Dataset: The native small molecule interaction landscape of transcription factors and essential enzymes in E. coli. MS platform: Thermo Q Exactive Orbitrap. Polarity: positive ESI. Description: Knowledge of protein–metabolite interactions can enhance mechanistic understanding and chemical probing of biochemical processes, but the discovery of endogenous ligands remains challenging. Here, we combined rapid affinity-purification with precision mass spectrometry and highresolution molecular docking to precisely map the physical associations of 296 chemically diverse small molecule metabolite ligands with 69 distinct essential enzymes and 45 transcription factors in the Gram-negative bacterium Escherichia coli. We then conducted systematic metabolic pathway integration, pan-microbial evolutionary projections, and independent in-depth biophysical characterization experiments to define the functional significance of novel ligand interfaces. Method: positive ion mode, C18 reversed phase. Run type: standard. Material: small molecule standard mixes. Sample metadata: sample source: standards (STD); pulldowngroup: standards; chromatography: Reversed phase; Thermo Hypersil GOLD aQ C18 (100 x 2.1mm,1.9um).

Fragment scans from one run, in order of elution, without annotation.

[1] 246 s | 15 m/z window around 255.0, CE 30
strong (>30%): 57.071 98.984
medium (5-30%): 249.078 218.868 237.100 81.070 253.141 69.071 90.948 55.935 99.117 95.086 119.086 251.069

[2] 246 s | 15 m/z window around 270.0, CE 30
strong (>30%): 57.071
medium (5-30%): 249.078 218.868 61.011 99.117 107.049 209.117 95.086 69.071 51.941 71.086 81.070 109.101 58.074

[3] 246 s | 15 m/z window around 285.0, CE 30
strong (>30%): 57.071 251.070 209.117 218.869 283.262 121.029 95.086 81.070 220.884 69.071
medium (5-30%): 109.101 93.070 105.034 83.086

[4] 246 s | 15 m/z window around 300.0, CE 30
strong (>30%): 57.071 228.065
medium (5-30%): 218.868 295.190 221.116 95.086 207.092 85.029 107.049 81.070 277.180 105.070 109.101 249.078

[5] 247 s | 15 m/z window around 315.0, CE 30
strong (>30%): 209.117 237.112
medium (5-30%): 57.071 255.122 311.185 153.054 111.044 293.174 210.120 238.115 191.106 201.148 181.122
weak (<5%): 125.060

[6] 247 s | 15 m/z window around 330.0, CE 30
strong (>30%): 98.984 93.037
medium (5-30%): 174.992 105.034 57.071 325.292 75.027 182.097 176.989 95.086 251.000
weak (<5%): 107.086 237.100 326.296

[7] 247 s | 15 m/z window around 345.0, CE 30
strong (>30%): 57.071 93.037 329.323 77.042 91.058 188.107 187.039
medium (5-30%): 75.027 342.262 58.066 215.070 105.034 330.327 163.039

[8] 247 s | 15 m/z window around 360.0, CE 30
strong (>30%): 105.034 57.071 93.037
medium (5-30%): 95.086 354.133 359.140 81.070 123.081 69.071 295.067 137.059 119.086 109.102 83.086

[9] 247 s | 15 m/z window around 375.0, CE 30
strong (>30%): 163.039 187.039 219.065
medium (5-30%): 143.049 349.070 57.071 121.028 115.055 164.042 188.043 350.073 131.049 93.037
weak (<5%): 95.086

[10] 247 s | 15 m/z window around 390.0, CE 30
strong (>30%): 149.023 290.129 383.113 57.071
medium (5-30%): 173.071 105.034 55.055 71.086 69.071 327.052 150.027 95.086 309.044 167.033

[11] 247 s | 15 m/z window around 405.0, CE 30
strong (>30%): 191.118 185.021 57.071 291.153 383.115 403.079 105.034 327.052 281.045 69.070
medium (5-30%): 95.086 384.120 362.222 402.133

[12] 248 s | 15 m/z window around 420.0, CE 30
strong (>30%): 149.023 71.086 57.071 85.102 105.034
medium (5-30%): 279.065 119.086 251.070 207.091 121.029 127.148 135.044 150.027 79.055
